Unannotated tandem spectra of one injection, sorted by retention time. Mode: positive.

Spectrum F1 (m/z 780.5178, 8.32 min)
(117.095, 100), (233.179, 71), (175.137, 70), (693.986, 50), (186.127, 49), (157.107, 44), (87.050, 39), (389.256, 36), (103.046, 36), (108.092, 36)
(505.334, 33), (137.111, 33), (667.385, 32), (99.085, 32), (447.292, 31), (725.431, 31), (435.221, 28), (609.340, 24), (115.079, 24), (313.203, 21)
(377.180, 20), (319.134, 20)

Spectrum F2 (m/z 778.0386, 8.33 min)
(117.096, 100), (175.137, 77), (233.179, 54), (108.091, 44), (157.127, 43), (693.988, 38), (137.110, 32), (103.044, 32), (389.252, 31), (99.087, 29)
(87.050, 28), (186.128, 27), (609.348, 26), (115.079, 24), (774.518, 23), (551.303, 23), (725.435, 21), (313.202, 21), (667.383, 20), (291.222, 20)
(215.153, 18), (176.140, 17)

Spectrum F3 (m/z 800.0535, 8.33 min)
(117.095, 100), (175.138, 62), (538.521, 40), (233.178, 39), (389.253, 29), (157.125, 23), (133.090, 23), (769.457, 22), (186.130, 22), (291.218, 20)
(447.298, 19), (401.344, 19), (711.416, 19), (115.079, 17), (108.092, 17), (215.153, 15), (797.033, 15), (796.527, 14), (505.337, 14), (653.376, 13)
(539.531, 13), (99.086, 11)

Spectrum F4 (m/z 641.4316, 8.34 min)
(117.095, 100), (389.217, 53), (133.092, 51), (612.408, 51), (622.400, 49), (175.138, 45), (117.060, 37), (447.265, 33), (360.216, 32), (582.250, 31)
(505.292, 31)

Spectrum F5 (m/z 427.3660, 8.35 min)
(165.095, 100), (149.101, 15), (177.095, 13), (191.110, 13), (166.099, 12), (163.117, 12), (205.126, 9), (203.110, 9), (427.361, 6), (137.101, 6)
(231.144, 5), (219.140, 5), (83.091, 5), (159.123, 4), (69.078, 4), (109.106, 3), (189.097, 3)

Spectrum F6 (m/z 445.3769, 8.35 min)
(165.096, 100), (205.125, 23), (163.116, 16), (149.100, 15), (177.095, 12), (427.358, 12), (191.111, 10), (166.098, 9), (231.140, 7), (203.113, 6)
(189.094, 6), (219.142, 5), (217.125, 5), (175.115, 5), (206.131, 5), (109.107, 4), (137.102, 4), (185.141, 4), (81.078, 4), (203.149, 4)
(213.130, 3), (245.158, 3)

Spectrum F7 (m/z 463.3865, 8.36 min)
(165.096, 100), (427.359, 21), (205.126, 19), (177.095, 12), (191.111, 11), (166.099, 11), (149.101, 11), (203.110, 10), (428.363, 9), (163.116, 9)
(231.141, 7), (219.140, 6), (203.147, 4), (217.125, 4), (175.115, 4), (189.095, 4), (189.132, 4), (206.132, 3), (111.122, 3), (245.157, 3)
(345.278, 3), (359.297, 3)

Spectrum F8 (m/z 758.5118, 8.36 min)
(175.137, 100), (117.095, 98), (108.092, 66), (233.179, 60), (186.128, 56), (157.107, 54), (99.085, 54), (681.403, 47), (389.250, 46), (157.126, 42)
(739.446, 38), (505.341, 36), (623.360, 35), (565.320, 34), (115.079, 33), (87.049, 30), (215.146, 29), (507.280, 28), (137.111, 27), (447.293, 26)
(391.199, 26), (244.172, 26)

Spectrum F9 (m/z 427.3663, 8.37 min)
(165.095, 100), (177.096, 17), (191.111, 15), (205.127, 13), (149.101, 11), (163.115, 10), (166.099, 10), (203.111, 8), (175.117, 6), (109.106, 5)
(231.142, 4), (137.100, 4), (201.132, 4), (139.081, 4), (219.144, 4), (189.131, 4), (189.095, 4), (159.121, 4), (69.077, 4), (217.127, 3)
(95.093, 3), (107.090, 3)

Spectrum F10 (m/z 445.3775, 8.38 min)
(165.095, 100), (203.110, 20), (177.097, 18), (191.109, 17), (166.097, 15), (149.100, 14), (205.124, 14), (427.360, 11), (187.117, 9), (163.118, 9)
(443.290, 7), (139.076, 6), (206.134, 6), (233.154, 6), (123.118, 5), (176.116, 5)

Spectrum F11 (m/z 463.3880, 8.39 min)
(165.096, 100), (427.359, 27), (205.125, 23), (177.095, 12), (149.101, 12), (231.142, 12), (166.099, 10), (163.118, 9), (428.361, 8), (203.113, 8)
(191.110, 8), (219.142, 6), (189.132, 5), (203.146, 5), (175.115, 4), (233.156, 4), (139.081, 4), (201.131, 4), (232.145, 3), (137.103, 3)
(173.104, 3), (261.191, 3)

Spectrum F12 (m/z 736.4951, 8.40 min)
(175.137, 100), (117.095, 80), (505.337, 41), (447.290, 40), (233.178, 33), (157.108, 29), (157.125, 29), (579.339, 29), (99.085, 29), (409.270, 29)
(389.256, 28), (467.308, 26), (563.375, 25), (621.414, 24), (438.291, 23), (521.298, 23), (115.080, 22), (186.129, 22), (695.416, 22), (108.092, 20)
(215.151, 20), (525.353, 19)

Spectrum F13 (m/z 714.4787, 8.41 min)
(175.137, 100), (117.096, 66), (157.107, 55), (233.178, 54), (157.125, 51), (115.081, 47), (389.257, 45), (535.309, 45), (651.394, 42), (99.087, 40)
(186.129, 38), (103.044, 37), (593.355, 35), (147.069, 33), (685.462, 32), (477.266, 30), (709.437, 30), (361.188, 29), (331.211, 28), (419.225, 27)
(563.381, 26), (131.073, 26)

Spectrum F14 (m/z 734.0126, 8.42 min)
(117.097, 100), (175.136, 70), (108.092, 49), (447.295, 39), (157.128, 38), (233.177, 32), (99.085, 30), (730.486, 29), (463.255, 29), (87.051, 28)
(389.259, 28), (115.081, 25), (306.281, 24), (679.458, 23), (186.127, 22), (103.044, 22), (496.337, 21), (215.149, 20), (405.209, 20), (563.371, 19)
(467.313, 19), (621.423, 19)

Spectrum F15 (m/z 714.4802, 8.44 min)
(117.097, 100), (103.046, 48), (175.137, 40), (115.081, 36), (535.310, 33), (447.290, 29), (131.075, 27), (419.226, 24), (157.125, 23), (685.469, 22)
(87.049, 22), (477.270, 21), (505.333, 21), (263.150, 21), (709.433, 19), (651.405, 18), (577.375, 18), (147.070, 17), (233.179, 16), (157.108, 16)
(177.119, 15), (621.412, 15)

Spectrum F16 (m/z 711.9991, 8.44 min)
(175.137, 100), (117.095, 99), (233.180, 84), (709.123, 84), (709.453, 75), (103.045, 49), (535.311, 48), (108.090, 47), (708.452, 42), (708.792, 42)
(331.211, 42), (157.129, 40), (115.079, 34), (709.797, 34), (87.050, 32), (651.393, 32), (306.291, 32), (186.129, 31), (419.220, 29), (131.073, 28)
(593.347, 26), (313.204, 25)

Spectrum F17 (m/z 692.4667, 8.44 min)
(117.096, 100), (175.136, 68), (115.078, 37), (505.338, 35), (665.414, 35), (157.128, 32), (491.287, 32), (433.243, 29), (233.181, 27), (689.438, 27)
(186.127, 25), (371.238, 24), (87.050, 22), (447.256, 22), (313.200, 21), (375.197, 21)

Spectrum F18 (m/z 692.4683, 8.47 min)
(117.095, 100), (175.138, 74), (115.081, 45), (133.092, 45), (157.129, 44), (87.050, 41), (634.751, 40), (433.241, 39), (685.419, 36), (389.259, 35)
(233.180, 35), (689.451, 34), (137.112, 33), (639.398, 32), (186.122, 31), (635.071, 30), (607.359, 29)

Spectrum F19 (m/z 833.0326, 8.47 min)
(427.357, 100), (833.027, 75), (117.096, 62), (424.164, 46), (175.137, 36), (210.047, 35), (233.177, 28), (482.202, 27), (366.123, 24), (428.364, 22)
(186.127, 21), (447.292, 21), (369.357, 19), (540.240, 17), (115.080, 16), (157.108, 16), (808.002, 15), (483.211, 14), (429.282, 13), (389.252, 13)
(87.049, 12), (598.284, 11)

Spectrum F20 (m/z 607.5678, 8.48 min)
(369.354, 100), (370.358, 32), (285.261, 14), (257.230, 13), (203.183, 13), (189.168, 13), (205.198, 12), (149.137, 12), (135.122, 12), (163.153, 11)
(243.214, 10), (109.106, 10), (217.199, 9), (137.137, 9), (259.246, 8), (179.184, 8), (123.121, 8), (121.106, 7), (95.091, 7), (215.183, 7)
(191.184, 6), (229.198, 6)

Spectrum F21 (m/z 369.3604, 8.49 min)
(189.167, 100), (135.122, 97), (147.121, 86), (109.107, 85), (121.106, 83), (149.137, 82), (95.091, 81), (161.137, 77), (163.153, 65), (201.168, 59)
(229.199, 57), (215.182, 51), (133.107, 50), (107.091, 50), (203.184, 49), (175.153, 49), (119.091, 47), (123.121, 47), (81.076, 36), (93.075, 32)
(257.229, 31), (259.247, 31)

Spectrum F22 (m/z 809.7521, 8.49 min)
(369.354, 100), (370.358, 29), (285.260, 11), (205.198, 10), (203.182, 7), (257.230, 7), (149.136, 7), (163.152, 6), (117.096, 6), (189.167, 6)
(217.199, 6), (135.122, 6), (179.185, 6), (259.246, 6), (243.216, 6), (175.141, 5), (137.137, 5), (371.364, 5), (177.167, 5), (387.363, 5)
(229.200, 4), (215.181, 4)

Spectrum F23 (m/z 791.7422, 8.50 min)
(369.354, 100), (788.017, 61), (788.515, 41), (370.358, 32), (789.018, 19), (149.137, 16), (203.183, 16), (285.260, 13), (123.122, 13), (175.137, 12)
(243.214, 12), (117.095, 12), (217.201, 11), (205.198, 10), (95.089, 9), (135.121, 9), (179.184, 9), (257.230, 9), (273.259, 8), (259.243, 8)
(189.168, 8), (109.106, 8)

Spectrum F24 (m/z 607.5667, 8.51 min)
(369.354, 100), (370.358, 28), (203.183, 20), (149.137, 16), (257.229, 15), (135.122, 15), (285.260, 14), (189.168, 14), (109.107, 13), (121.105, 13)
(163.152, 12), (243.214, 11), (205.199, 10), (95.091, 9), (123.122, 9), (215.182, 9), (217.200, 9), (175.154, 8), (229.199, 8), (191.183, 8)
(259.245, 7), (137.136, 7)

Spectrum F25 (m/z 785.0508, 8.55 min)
(117.096, 100), (175.137, 90), (233.180, 43), (389.254, 36), (186.130, 33), (115.080, 29), (99.086, 27), (681.400, 23), (108.091, 22), (447.297, 21)
(215.149, 21), (781.525, 20), (157.105, 20), (157.127, 20), (103.045, 18), (87.048, 17), (739.443, 17), (187.102, 15), (623.358, 15), (235.118, 14)
(391.197, 14), (505.337, 14)

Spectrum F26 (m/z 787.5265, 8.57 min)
(117.096, 100), (175.138, 52), (233.179, 33), (115.079, 32), (186.128, 31), (623.368, 25), (157.109, 23), (739.438, 23), (87.050, 22), (389.254, 22)
(447.291, 22), (157.126, 20), (158.080, 20), (505.335, 19), (681.398, 18), (108.091, 18), (371.242, 17), (621.416, 17), (331.212, 15), (131.075, 15)
(291.222, 15), (453.301, 15)

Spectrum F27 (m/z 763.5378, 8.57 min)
(117.095, 100), (175.137, 71), (233.180, 58), (99.085, 48), (759.855, 44), (157.110, 38), (447.295, 35), (695.420, 33), (760.195, 32), (103.043, 32)
(108.089, 31), (186.128, 30), (87.049, 29), (753.463, 27), (521.298, 27), (389.255, 25), (760.521, 24), (637.377, 24), (234.182, 21), (405.213, 20)
(505.338, 20), (463.253, 19)

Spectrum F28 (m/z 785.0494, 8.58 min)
(117.095, 100), (175.138, 89), (157.128, 48), (115.080, 42), (233.180, 42), (87.052, 39), (103.044, 38), (565.320, 35), (99.086, 35), (505.337, 28)
(157.110, 27), (186.126, 24), (371.244, 24), (449.244, 22), (253.133, 21), (623.365, 21), (681.402, 20), (108.090, 20), (739.442, 20), (621.416, 19)
(291.224, 17), (389.245, 16)

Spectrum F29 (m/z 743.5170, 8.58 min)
(117.096, 100), (175.137, 79), (233.178, 48), (505.338, 41), (108.091, 37), (157.127, 37), (389.252, 37), (447.293, 35), (186.129, 33), (563.377, 32)
(215.151, 31), (115.080, 30), (679.464, 27), (737.504, 24), (157.110, 23), (331.211, 23), (87.050, 23), (621.422, 23), (103.043, 23), (313.201, 22)
(438.291, 22), (477.266, 21)

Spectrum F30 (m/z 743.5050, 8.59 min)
(117.097, 100), (175.138, 82), (389.253, 48), (233.179, 46), (99.085, 43), (157.126, 36), (438.292, 34), (186.127, 34), (651.389, 31), (108.091, 31)
(409.267, 31), (679.467, 29), (115.080, 29), (157.110, 28), (621.415, 28), (563.377, 28), (505.342, 27), (103.045, 24), (467.313, 23), (87.048, 22)
(447.296, 20), (496.334, 20)

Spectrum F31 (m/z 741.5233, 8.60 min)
(175.138, 100), (447.298, 85), (233.177, 82), (117.096, 82), (389.253, 63), (496.333, 63), (108.090, 63), (99.086, 54), (505.336, 54), (467.309, 53)
(186.129, 52), (115.080, 50), (525.352, 49), (380.246, 45), (157.126, 45), (651.398, 40), (525.848, 39), (409.266, 36), (583.892, 35), (621.418, 35)
(563.377, 34), (737.512, 34)

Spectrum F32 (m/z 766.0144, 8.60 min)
(117.094, 100), (186.129, 68), (175.137, 62), (389.255, 50), (131.074, 46), (233.178, 43), (157.129, 41), (521.295, 40), (753.462, 38), (99.086, 37)
(505.335, 34), (313.204, 31), (108.090, 29), (754.455, 27), (579.340, 26), (722.036, 24), (447.296, 23), (764.480, 23), (176.141, 21), (695.422, 21)
(115.084, 21), (563.379, 20)

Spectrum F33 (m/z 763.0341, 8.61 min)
(759.855, 100), (117.097, 96), (175.137, 82), (759.512, 58), (760.196, 46), (87.049, 41), (115.080, 40), (99.084, 38), (760.527, 35), (233.180, 32)
(108.092, 31), (447.293, 30), (521.299, 27), (215.153, 26), (463.248, 21), (761.483, 21), (637.380, 20), (760.018, 20), (157.112, 19), (695.405, 18)
(389.248, 18), (753.461, 18)

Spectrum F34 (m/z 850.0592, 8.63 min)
(808.002, 100), (840.026, 65), (840.528, 54), (841.029, 24), (809.005, 22), (438.181, 13), (496.219, 12), (841.533, 10), (117.096, 9), (554.264, 8)
(846.556, 7), (380.136, 7), (175.138, 6), (233.178, 6), (690.472, 5), (497.223, 5), (842.032, 5), (719.495, 5), (847.536, 4), (612.302, 4)
(186.129, 4), (115.080, 4)

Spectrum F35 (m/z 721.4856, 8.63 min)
(117.095, 100), (175.136, 74), (233.181, 39), (108.091, 33), (99.085, 32), (133.092, 29), (665.414, 28), (157.127, 28), (115.080, 27), (433.244, 26)
(87.049, 24), (371.241, 24), (718.783, 21), (607.359, 19), (549.329, 18), (131.075, 17), (719.494, 17), (186.126, 15), (331.214, 15), (718.473, 14)
(179.103, 14), (718.110, 14)

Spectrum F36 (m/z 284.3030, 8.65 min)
(102.097, 100), (88.081, 36), (158.155, 33)

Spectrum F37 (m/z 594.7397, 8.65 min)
(591.724, 100), (389.253, 81), (117.096, 78), (175.140, 76), (581.313, 73), (591.384, 71), (476.284, 50), (313.199, 49), (447.296, 45), (233.177, 42)
(87.050, 41), (592.052, 40), (563.376, 40), (505.339, 38), (371.238, 38), (99.086, 37), (407.189, 36), (115.081, 35), (331.211, 33), (476.782, 33)
(448.305, 32), (592.862, 31)

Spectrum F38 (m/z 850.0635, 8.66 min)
(808.001, 100), (840.028, 46), (840.526, 46), (841.029, 25), (809.008, 16), (175.137, 16), (117.097, 15), (496.222, 10), (438.176, 9), (210.044, 7)
(841.532, 7), (447.291, 6), (157.125, 6), (554.260, 5), (380.138, 5), (115.080, 5), (847.038, 5), (233.180, 5), (389.254, 5), (612.302, 4)
(322.098, 4), (99.085, 4)

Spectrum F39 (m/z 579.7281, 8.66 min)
(389.253, 100), (175.137, 80), (117.097, 75), (576.710, 59), (103.043, 57), (577.283, 41), (576.367, 37), (255.160, 36), (313.197, 35), (447.292, 31)
(396.222, 31), (425.749, 30), (562.377, 29), (157.107, 29), (577.376, 28), (331.213, 28), (448.295, 28), (233.178, 27), (371.251, 27), (99.086, 26)
(563.393, 26), (363.155, 26)

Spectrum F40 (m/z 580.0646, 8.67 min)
(117.095, 100), (175.137, 82), (447.294, 74), (313.199, 69), (389.249, 64), (363.162, 62), (576.718, 59), (577.382, 58), (577.046, 48), (371.249, 46)
(483.286, 46), (103.044, 42), (479.247, 41), (562.020, 41), (99.086, 39), (505.338, 39), (421.204, 38), (577.284, 36), (157.126, 33), (387.240, 33)
(396.224, 33), (506.346, 32)

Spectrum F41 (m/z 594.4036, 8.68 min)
(591.383, 100), (591.720, 99), (117.094, 70), (389.250, 64), (592.060, 64), (175.136, 58), (447.292, 57), (592.380, 54), (591.038, 44), (505.329, 42)
(103.045, 38), (448.289, 34), (351.231, 33), (99.085, 32), (313.201, 32), (437.239, 30), (255.165, 29), (407.188, 28), (563.380, 24), (462.270, 22)
(476.286, 22), (331.208, 22)

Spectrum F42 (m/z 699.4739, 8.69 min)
(697.424, 100), (697.079, 84), (117.096, 83), (175.137, 64), (644.102, 48), (697.755, 43), (133.093, 41), (447.259, 40), (233.177, 39), (115.080, 37)
(157.127, 37), (639.425, 36), (389.257, 35), (447.296, 34), (670.957, 33), (117.059, 30), (195.117, 29), (670.444, 29), (505.301, 28), (87.049, 27)
(621.376, 27), (210.048, 27)

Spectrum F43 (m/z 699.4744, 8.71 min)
(697.414, 100), (697.088, 85), (697.759, 84), (117.096, 77), (175.136, 77), (639.422, 74), (644.428, 73), (115.080, 55), (505.291, 53), (505.332, 53)
(157.124, 51), (175.102, 50), (679.424, 47), (639.760, 46), (233.179, 45), (99.086, 44), (622.384, 44), (389.232, 42), (563.360, 41), (696.433, 40)
(157.108, 38), (255.160, 38)

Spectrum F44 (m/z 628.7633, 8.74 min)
(175.137, 100), (133.090, 78), (117.094, 53), (579.379, 43), (447.286, 39), (233.174, 38), (625.747, 38), (387.234, 32), (440.262, 32), (391.225, 31)
(521.325, 31)

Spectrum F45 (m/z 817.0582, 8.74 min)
(117.096, 100), (175.136, 76), (389.251, 57), (99.086, 43), (157.127, 41), (157.109, 32), (739.440, 32), (505.339, 31), (87.050, 29), (115.081, 29)
(186.127, 29), (233.178, 29), (681.406, 28), (103.044, 27), (331.213, 25), (447.292, 24), (553.537, 22), (133.090, 22), (565.320, 22), (81.038, 21)
(797.489, 21), (621.423, 21)

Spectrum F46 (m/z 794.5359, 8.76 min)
(117.096, 100), (175.137, 81), (233.177, 45), (157.127, 37), (447.294, 35), (186.129, 34), (115.082, 34), (157.107, 33), (753.461, 32), (389.256, 31)
(695.434, 30), (563.382, 28), (99.086, 25), (103.044, 25), (137.111, 23), (637.371, 23), (108.091, 23), (505.341, 23), (215.149, 22), (87.051, 21)
(521.300, 17), (621.416, 16)

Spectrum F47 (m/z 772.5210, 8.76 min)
(175.137, 100), (117.096, 90), (99.085, 50), (115.080, 46), (389.256, 44), (447.296, 43), (767.473, 37), (108.091, 34), (233.182, 33), (157.124, 33)
(709.433, 28), (186.129, 27), (563.371, 27), (535.307, 25), (505.341, 24), (157.111, 23), (103.044, 21), (419.232, 19), (118.101, 19), (87.050, 16)
(593.346, 16), (651.391, 16)

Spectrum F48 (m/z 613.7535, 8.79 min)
(117.096, 100), (611.703, 67), (175.137, 61), (505.341, 55), (610.731, 52), (563.375, 51), (157.128, 48), (447.293, 44), (87.049, 36), (389.249, 35)
(612.173, 33), (103.045, 33), (611.399, 33), (429.289, 32), (361.220, 31), (81.035, 28), (407.194, 28), (210.048, 27), (233.178, 26), (371.241, 22)
(565.360, 22), (610.351, 22)

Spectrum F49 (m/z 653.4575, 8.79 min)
(117.096, 100), (447.296, 62), (175.137, 52), (99.085, 40), (133.090, 38), (646.069, 37), (595.735, 36), (177.114, 35), (233.177, 34), (389.252, 31)
(651.417, 30), (595.395, 29), (505.336, 29), (637.419, 28), (313.200, 24), (593.362, 24), (371.244, 24), (210.047, 24), (89.065, 24), (390.238, 22)
(108.088, 21), (186.128, 21)

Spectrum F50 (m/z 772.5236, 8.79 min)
(117.095, 100), (175.137, 53), (157.124, 44), (233.179, 39), (115.078, 31), (505.338, 31), (767.493, 26), (447.294, 25), (99.086, 21), (186.129, 21)
(103.044, 20), (87.049, 19), (718.137, 18), (477.273, 18), (563.378, 18), (621.423, 18), (313.200, 17), (176.139, 17), (101.102, 17), (108.091, 17)
(535.311, 16), (137.109, 16)

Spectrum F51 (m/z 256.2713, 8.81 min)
(238.258, 100), (70.072, 60), (84.087, 52), (83.092, 50), (69.077, 28), (254.142, 26), (172.092, 24), (98.104, 24)

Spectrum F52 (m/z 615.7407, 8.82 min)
(117.096, 100), (389.254, 66), (407.191, 52), (313.200, 49), (99.086, 44), (447.263, 42), (505.337, 39), (418.240, 39), (175.139, 38), (331.209, 32)
(563.337, 30), (133.092, 30), (157.129, 29), (235.123, 29), (612.377, 28), (103.045, 27), (418.743, 27), (233.175, 26), (592.869, 24), (563.371, 23)
(592.361, 23), (465.237, 22)

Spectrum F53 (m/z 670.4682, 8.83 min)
(117.095, 100), (447.294, 79), (668.744, 65), (175.139, 61), (667.734, 60), (313.201, 56), (505.336, 52), (157.124, 49), (621.423, 47), (99.085, 44)
(233.180, 41), (668.072, 40), (668.395, 40), (87.050, 38), (563.374, 38), (157.107, 36), (389.253, 34), (610.398, 30), (89.066, 28), (186.131, 26)
(133.088, 26), (610.076, 24)

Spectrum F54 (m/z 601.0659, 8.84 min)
(117.096, 100), (447.294, 71), (389.254, 67), (505.333, 61), (175.137, 60), (313.204, 53), (103.043, 36), (483.293, 36), (157.126, 35), (233.181, 34)
(512.310, 34), (595.326, 29), (133.091, 29), (390.261, 27), (371.238, 26), (157.105, 25), (177.118, 23), (448.306, 22), (331.207, 22), (479.272, 22)
(255.160, 21), (363.164, 21)

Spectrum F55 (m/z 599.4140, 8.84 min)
(117.096, 100), (389.254, 88), (447.293, 86), (596.390, 85), (175.136, 59), (596.724, 55), (363.164, 54), (505.337, 44), (596.052, 39), (133.089, 34)
(479.245, 34), (595.326, 34), (103.045, 34), (581.376, 32), (115.082, 32), (210.047, 30), (541.333, 30), (157.128, 29), (313.199, 29), (371.244, 28)
(503.320, 26), (331.211, 25)

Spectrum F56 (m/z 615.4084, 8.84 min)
(117.097, 100), (505.338, 82), (175.138, 75), (612.414, 74), (447.297, 70), (313.202, 68), (407.191, 65), (389.253, 44), (563.385, 43), (331.209, 42)
(108.093, 40), (233.178, 39), (447.263, 38), (157.126, 37), (448.301, 33), (612.670, 33), (131.075, 31), (563.343, 30), (115.081, 29), (195.095, 28)
(133.091, 28), (611.917, 28)

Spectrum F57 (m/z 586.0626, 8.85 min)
(299.142, 100), (300.145, 16), (117.096, 11), (389.253, 9), (582.870, 8), (505.331, 7), (175.137, 6), (447.293, 5), (313.201, 5), (583.363, 5)
(99.086, 4), (331.209, 4), (157.128, 4), (133.093, 4), (233.179, 4), (582.378, 3), (108.091, 3), (319.137, 3), (403.235, 3), (583.875, 3)

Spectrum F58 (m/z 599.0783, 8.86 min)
(596.393, 100), (596.055, 85), (175.136, 72), (596.727, 69), (447.298, 62), (117.096, 52), (363.162, 47), (505.334, 44), (87.051, 43), (595.324, 43)
(389.250, 40), (331.211, 31), (99.085, 29), (313.200, 29), (157.124, 27), (487.332, 27), (233.177, 26), (454.273, 25), (563.380, 25), (483.286, 25)
(421.208, 24), (425.244, 24)

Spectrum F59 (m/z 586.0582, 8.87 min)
(299.142, 100), (300.145, 17), (117.096, 17), (389.256, 10), (175.137, 8), (505.334, 7), (447.291, 6), (583.372, 5), (103.043, 5), (313.202, 4)
(371.248, 4), (582.877, 4), (319.138, 4), (99.087, 4), (81.037, 4), (429.286, 4), (233.176, 3), (87.049, 3), (197.120, 3), (563.390, 3)

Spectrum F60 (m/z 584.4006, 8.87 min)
(299.142, 100), (582.369, 24), (300.145, 20), (117.096, 16), (582.872, 13), (581.381, 11), (581.723, 9), (389.255, 9), (87.050, 8), (319.137, 7)
(447.295, 7), (505.338, 6), (548.335, 6), (461.276, 6), (175.137, 6), (493.259, 6), (331.213, 5), (582.042, 5), (479.246, 5), (313.203, 4)
(103.045, 4), (563.379, 4)

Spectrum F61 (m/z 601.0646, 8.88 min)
(447.296, 100), (505.338, 75), (313.203, 74), (389.255, 73), (175.137, 71), (117.096, 65), (483.289, 60), (371.239, 56), (115.078, 53), (448.300, 51)
(595.329, 51), (99.084, 49), (133.090, 48), (363.160, 43), (537.283, 42), (512.311, 40), (563.380, 39), (89.065, 39), (233.178, 38), (103.043, 33)
(425.247, 33), (331.212, 33)

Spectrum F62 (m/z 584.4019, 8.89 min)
(299.143, 100), (300.144, 19), (582.370, 16), (582.870, 15), (117.097, 13), (447.293, 12), (581.722, 11), (389.251, 10), (563.383, 10), (581.379, 9)
(233.178, 7), (582.050, 7), (432.253, 6), (115.080, 6), (255.162, 6), (99.084, 5), (351.224, 5), (371.236, 5), (505.339, 5), (87.049, 5)
(461.782, 5), (103.044, 4)

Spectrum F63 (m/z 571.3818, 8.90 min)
(117.096, 100), (87.050, 79), (447.294, 67), (175.138, 63), (505.331, 61), (313.198, 52), (103.044, 51), (389.254, 46), (333.157, 43), (569.393, 42)
(331.200, 41), (391.199, 39), (448.291, 38), (233.177, 38), (565.323, 37)

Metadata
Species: Mus musculus
Instrument: impact
Sample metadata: time: day 21 post-infection; method: LC-MS C18 positive ESI, maXis Impact; latitude and longitude as deposited: 32.84 N, 117.26 W; infection phase: post; extract: 50% methanol; treatment: Trypanosoma cruzi infection (CL+Luc); health: Chagas disease (infected); material: feces
Repository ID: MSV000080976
